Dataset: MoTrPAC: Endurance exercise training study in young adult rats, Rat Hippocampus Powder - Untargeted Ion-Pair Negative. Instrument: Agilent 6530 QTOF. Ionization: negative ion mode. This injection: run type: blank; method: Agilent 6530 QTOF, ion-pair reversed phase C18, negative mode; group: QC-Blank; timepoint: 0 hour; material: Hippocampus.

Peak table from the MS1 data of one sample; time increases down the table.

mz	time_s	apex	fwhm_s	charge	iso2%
391.001	784	7.8e2	12	-	-
445.010	784	7.6e2	6	-	-
599.016	785	1.9e3	11	-	-
739.045	785	1.8e3	17	-	-
731.033	785	1.6e3	11	-	-
343.261	785	1.5e3	9	-	-
813.029	785	1.2e3	9	-	-
604.023	785	9.8e2	8	-	-
352.246	785	8.8e2	7	-	-
759.042	786	1.9e3	19	-	-
385.270	786	1.7e3	7	-	-
553.030	786	1.3e3	11	-	-
913.037	786	9.3e2	8	-	-
927.041	786	9.0e2	13	-	-
592.044	786	8.6e2	11	-	-
730.054	786	8.5e2	9	-	-
566.027	786	8.1e2	11	-	-
724.054	786	8.0e2	8	-	-
423.006	786	8.0e2	7	-	-
705.046	787	2.0e3	15	-	-
143.108	787	1.9e3	5	-	-
535.023	787	1.4e3	14	-	-
477.012	787	1.3e3	8	-	-
497.023	787	1.3e3	7	-	-
332.183	787	1.0e3	4	-	-
844.071	787	1.0e3	9	-	-
762.035	787	9.8e2	11	-	-
895.046	787	9.2e2	9	-	-
381.006	787	8.1e2	14	-	-
589.036	788	1.8e3	27	-	-
525.031	788	1.2e3	30	-	-
875.029	788	1.2e3	11	-	-
899.038	788	1.1e3	19	-	-
485.017	788	1.1e3	18	-	-
770.045	788	1.1e3	10	-	-
620.028	788	9.9e2	7	-	-
786.046	788	9.0e2	5	-	-
431.992	788	8.5e2	8	-	-
862.053	788	8.0e2	11	-	-
639.032	789	2.0e3	8	1	-
523.012	789	1.7e3	32	-	-
473.006	789	1.4e3	23	-	-
869.045	789	1.3e3	8	-	-
483.022	789	1.3e3	17	-	-
630.037	789	1.2e3	10	-	-
660.046	789	1.1e3	10	-	-
716.034	789	1.1e3	9	-	-
606.040	789	1.0e3	16	-	-
768.041	789	1.0e3	15	-	-
766.040	789	9.9e2	13	-	-
612.025	789	8.7e2	6	-	-
565.029	790	2.0e3	10	-	-
813.041	790	2.0e3	19	-	-
505.013	790	1.9e3	23	-	-
547.026	790	1.9e3	8	-	-
487.018	790	1.8e3	27	-	-
617.030	790	1.8e3	24	-	-
628.036	790	1.6e3	26	-	-
495.014	790	1.2e3	10	-	-
734.029	790	1.2e3	12	-	-
901.054	790	1.2e3	17	-	-
686.043	790	1.1e3	13	-	-
467.014	790	1.0e3	6	-	-
225.995	790	9.4e2	6	-	-
421.010	790	9.0e2	10	-	-
549.025	791	2.0e3	12	-	-
775.036	791	2.0e3	10	-	-
457.183	791	1.9e3	5	-	-
843.048	791	1.8e3	17	-	-
460.157	791	1.7e3	4	-	-
801.039	791	1.7e3	21	-	-
636.019	791	1.5e3	23	-	-
826.026	791	1.1e3	22	-	-
698.042	791	1.1e3	8	-	-
778.054	791	1.1e3	5	-	-
947.029	791	1.0e3	9	-	-
489.013	791	8.7e2	11	-	-
979.049	791	8.5e2	11	-	-
765.041	792	1.8e3	19	-	-
509.014	792	1.7e3	12	-	-
571.029	792	1.6e3	18	-	-
517.011	792	1.6e3	8	-	-
533.023	792	1.6e3	16	-	-
594.023	792	1.3e3	10	-	-
628.027	792	1.1e3	15	-	-
748.057	792	9.4e2	5	-	-
848.073	792	7.7e2	6	-	-
563.025	793	2.0e3	24	-	-
919.033	793	1.4e3	5	-	-
877.038	793	1.4e3	12	-	-
602.027	793	1.4e3	15	-	-
658.027	793	1.3e3	8	-	-
784.037	793	8.4e2	5	-	-
971.035	793	8.2e2	11	-	-
558.026	793	8.0e2	5	-	-
779.052	794	1.7e3	13	1	-
529.023	794	1.5e3	24	-	-
562.016	794	1.1e3	8	-	-
937.051	794	1.1e3	24	-	-
654.048	794	1.1e3	10	-	-
